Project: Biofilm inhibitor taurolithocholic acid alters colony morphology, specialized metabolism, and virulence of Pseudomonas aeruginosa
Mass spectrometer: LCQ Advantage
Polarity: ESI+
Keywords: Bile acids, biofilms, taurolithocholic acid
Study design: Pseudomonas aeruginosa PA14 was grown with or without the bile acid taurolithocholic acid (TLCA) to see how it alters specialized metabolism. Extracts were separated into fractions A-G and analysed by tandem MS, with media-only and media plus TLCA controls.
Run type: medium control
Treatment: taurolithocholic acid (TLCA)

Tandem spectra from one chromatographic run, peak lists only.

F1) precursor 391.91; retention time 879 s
112.42:3 148.90:100 162.95:2 166.68:51 167.77:2 260.02:12 260.63:10 278.66:97

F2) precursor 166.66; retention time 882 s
105.13:9 106.66:5 119.73:8 121.17:17 122.62:5 133.47:18 134.80:13 138.72:12 148.73:53 149.85:20 152.41:100 166.61:25

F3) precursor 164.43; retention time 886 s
89.65:11 119.17:25 120.75:22 126.66:3 131.79:44 132.78:100 135.84:24 136.87:13 144.27:15 146.85:28 148.77:43 149.72:67 150.54:93 164.81:69

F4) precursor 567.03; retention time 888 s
303.81:34 325.90:34 342.41:16 356.16:22 363.99:21 381.80:28 382.63:5 390.98:11 396.22:12 418.46:7 419.68:22 424.95:20 455.29:27 462.88:12 466.76:42 482.99:30 496.06:60 500.03:16 500.91:19 501.67:21 518.12:57 531.77:14 539.93:17 541.00:15 543.76:100 546.01:5 548.03:28 549.01:11 550.04:31 555.51:20 567.21:46

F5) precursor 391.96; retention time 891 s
112.52:4 148.92:100 166.68:43 259.59:7 260.42:23 278.67:76

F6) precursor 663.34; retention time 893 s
321.82:35 359.87:29 382.68:83 473.93:23 506.02:15 516.75:18 548.11:50 596.41:30 645.15:100 646.41:5

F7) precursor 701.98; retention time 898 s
444.84:26 445.87:40 446.92:62 489.10:48 490.19:34 500.57:44 531.69:24 566.71:43 569.22:48 571.14:92 571.89:50 607.13:26 610.10:40 612.09:11 621.86:10 630.09:37 636.96:39 654.60:100 679.32:78 682.57:55 683.73:31 684.39:29 693.06:13

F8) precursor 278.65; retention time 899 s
94.68:15 142.32:5 148.86:47 166.83:24 204.55:100 215.00:4 222.78:4 224.64:5 233.67:18 235.83:16 250.44:17 263.52:4 264.34:2

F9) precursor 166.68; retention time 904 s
92.91:6 104.54:21 119.95:77 130.66:4 131.61:3 134.58:46 138.87:15 147.55:6 148.64:16 150.36:25 152.53:100 166.72:38

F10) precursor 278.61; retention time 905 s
95.91:9 128.65:20 148.88:96 166.48:23 189.50:4 204.50:100 219.02:10 229.53:9 231.99:4 232.60:12 233.77:2 234.91:21 236.83:11 242.40:9 250.81:7 263.06:28 264.28:14 268.40:13 269.28:10

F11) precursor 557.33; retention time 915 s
365.77:7 398.97:14 408.84:11 430.33:19 437.29:43 458.62:42 475.68:28 481.76:24 490.62:27 497.28:31 509.07:19 510.96:15 511.60:11 513.01:20 520.97:19 527.06:5 530.19:100 534.00:18 536.38:5 544.48:54 545.77:10 547.45:7 548.89:23

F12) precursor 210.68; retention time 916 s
68.67:3 122.91:9 126.70:7 140.89:5 148.88:100 155.09:8 161.55:4 165.13:8 165.81:6 166.79:17 167.71:2 174.70:7 181.86:3 182.82:15 192.05:15 193.18:12 196.74:6 211.03:8

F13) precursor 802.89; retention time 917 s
345.95:100 417.90:59 474.73:14 556.05:23 565.71:19 613.82:24 634.94:15 640.18:17 651.89:89 656.00:9 694.04:94 744.40:20 748.16:32 756.06:15 767.12:36 784.11:79 788.27:36 793.83:67

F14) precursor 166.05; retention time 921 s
100.65:12 103.92:10 106.62:10 119.96:100 120.72:23 133.70:26 134.86:26 137.63:37 138.73:41 146.73:10 148.50:36 150.12:8 152.48:51 165.69:94

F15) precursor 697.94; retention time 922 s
246.98:26 298.46:15 301.09:20 372.96:18 380.86:47 460.77:16 468.80:41 488.96:10 582.81:100 586.30:11 591.03:16 599.48:20 600.95:15 615.59:18 623.54:21 628.80:7 638.43:4 653.73:38 657.81:6 662.59:13 669.71:17 674.08:78 680.13:19 698.07:42

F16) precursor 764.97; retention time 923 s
382.67:17 438.07:14 461.75:21 471.92:22 484.30:43 493.84:52 522.07:10 572.11:43 583.48:100 595.70:12 624.87:6 632.03:18 633.06:22 633.73:62 659.87:15 663.22:10 674.86:7 675.90:40 705.35:6 706.25:54 735.06:30 747.40:24 755.30:48 765.30:30

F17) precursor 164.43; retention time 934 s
58.09:11 94.43:13 105.91:40 106.95:7 119.62:27 120.65:25 131.89:54 132.57:52 133.51:37 134.73:16 135.96:61 145.56:14 146.20:56 146.99:8 148.88:12 149.52:100 150.61:42 160.75:31

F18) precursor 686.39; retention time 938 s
326.82:14 381.84:9 473.32:19 514.48:5 520.74:11 555.26:3 585.01:11 622.56:39 636.13:12 637.67:33 642.00:7 652.76:18 655.96:17 657.55:2 669.11:18 674.22:9 686.22:100

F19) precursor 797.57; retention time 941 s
330.71:18 523.37:9 524.15:23 629.12:29 635.75:37 675.70:32 680.46:80 685.05:21 690.71:9 704.11:21 709.05:5 716.81:56 747.57:9 760.54:20 765.49:14 775.07:17 779.19:60 780.25:21 783.05:11 797.40:100

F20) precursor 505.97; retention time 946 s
310.75:12 322.97:16 348.71:35 370.08:41 370.71:84 375.07:36 376.67:34 388.52:36 399.17:21 405.47:37 434.27:3 435.78:10 442.66:11 461.11:51 461.79:10 474.44:100 483.70:60 486.52:26 487.23:7 500.21:48

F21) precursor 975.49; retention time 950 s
345.72:5 439.15:2 502.95:3 584.01:10 600.01:12 622.04:11 623.06:4 631.98:4 650.01:39 650.88:6 713.10:5 828.08:3 828.95:5 832.07:6 860.19:100 861.32:18 927.33:3 940.09:3

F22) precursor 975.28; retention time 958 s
335.01:2 373.67:3 482.02:2 503.01:7 583.75:8 584.96:3 600.14:8 622.01:11 632.03:3 650.03:39 678.94:4 698.79:6 789.14:3 828.06:9 832.26:10 839.10:2 842.37:5 860.20:100 861.38:4 955.04:2 956.90:4 957.51:3 975.34:4

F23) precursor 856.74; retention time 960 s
543.63:33 549.12:26 598.81:69 643.09:16 644.84:10 663.34:25 674.82:68 683.06:29 687.14:50 739.25:44 741.34:30 742.03:52 758.18:18 807.31:100 810.96:82 813.20:7 818.67:88 819.85:7 838.22:53

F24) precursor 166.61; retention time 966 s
60.61:12 73.54:7 106.87:10 108.82:13 119.88:67 132.78:3 134.37:29 148.76:35 149.78:3 151.62:12 152.57:100 166.71:12

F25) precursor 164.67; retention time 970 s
92.72:9 94.75:8 101.52:8 104.59:9 131.66:5 132.70:100 133.57:27 135.44:9 136.71:6 146.49:49 147.86:23 148.70:9 149.61:9 150.41:70 164.92:37

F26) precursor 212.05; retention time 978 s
112.92:37 136.41:55 137.69:65 148.86:68 149.82:41 161.46:34 168.00:49 170.01:14 177.02:35 186.51:9 193.69:100 194.63:96 211.71:27

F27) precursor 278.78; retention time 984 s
148.93:78 166.82:24 180.45:3 204.52:100 229.89:5 236.72:5 248.62:6 251.01:14 263.43:7 264.59:14 278.85:3

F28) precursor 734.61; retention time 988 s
248.77:16 381.94:7 457.71:5 501.95:18 559.84:3 586.67:3 617.29:14 621.02:17 627.06:3 637.28:16 697.36:11 698.98:11 702.33:3 704.99:14 716.21:27 717.47:9 727.83:7 734.25:100

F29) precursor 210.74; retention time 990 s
83.89:5 109.51:8 118.79:3 144.97:3 146.87:6 148.88:100 161.91:4 165.04:6 166.88:25 175.01:3 177.48:3 178.82:9 182.83:15 192.76:13 193.79:4 210.92:14

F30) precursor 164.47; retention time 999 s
101.96:7 102.60:24 106.04:8 109.05:22 117.81:4 119.26:11 120.78:14 122.87:9 128.85:5 130.78:19 131.86:40 132.81:42 133.65:87 145.96:11 149.57:55 150.44:100

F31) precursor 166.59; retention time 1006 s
74.77:5 106.95:16 119.77:62 120.81:15 130.66:5 132.71:3 133.83:7 134.62:79 135.81:10 138.76:33 147.50:19 148.79:92 151.44:47 152.39:100 166.76:33

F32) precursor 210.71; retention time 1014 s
110.73:4 122.64:9 140.61:3 148.87:100 149.82:2 151.08:8 152.89:2 163.77:6 165.98:2 166.92:14 168.30:3 174.70:6 182.87:27 192.77:30 193.97:4 202.89:8 207.48:4 210.85:9

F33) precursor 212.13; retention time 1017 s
82.86:10 148.97:18 149.91:52 155.58:20 165.64:13 167.85:4 175.63:16 176.62:28 181.55:22 184.72:15 192.88:12 194.63:100 196.97:27 209.89:22 211.94:21

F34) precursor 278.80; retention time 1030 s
107.61:11 148.88:62 161.69:4 166.63:39 180.85:2 203.82:29 204.53:100 218.73:3 222.62:9 232.04:9 242.89:3 246.91:3 250.19:7 259.70:7 260.71:4 266.43:12 268.30:8 278.69:10

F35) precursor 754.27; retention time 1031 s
319.60:13 325.85:23 378.52:14 430.06:40 460.90:45 522.84:5 575.32:12 596.08:13 604.06:23 635.51:32 641.24:41 659.84:36 673.48:15 675.31:52 691.05:46 707.99:30 716.45:32 720.85:25 736.02:29 737.11:85 754.07:100

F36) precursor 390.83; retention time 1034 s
112.65:2 120.79:2 148.89:100 166.67:54 180.66:2 259.15:2 260.41:21 278.65:59

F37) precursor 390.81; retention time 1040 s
112.54:3 148.88:100 162.98:3 166.66:58 180.63:3 259.73:6 260.55:18 278.69:74

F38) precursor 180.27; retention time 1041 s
104.80:40 106.71:6 108.60:8 122.85:29 125.76:19 135.70:54 141.82:23 152.65:69 161.27:6 162.66:100 163.26:16 163.97:6 166.19:9 168.64:9 179.98:10

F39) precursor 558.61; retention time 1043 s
280.73:26 342.01:18 359.81:100 373.52:22 388.13:59 395.36:37 404.57:9 450.81:5 456.81:8 459.89:16 468.84:6 481.56:39 511.74:15 521.33:23 527.09:17 529.53:13

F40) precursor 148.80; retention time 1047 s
101.49:6 115.18:4 115.89:15 116.54:100 120.79:11 129.89:13 130.90:12 133.77:6 134.50:78 136.75:4 148.83:19
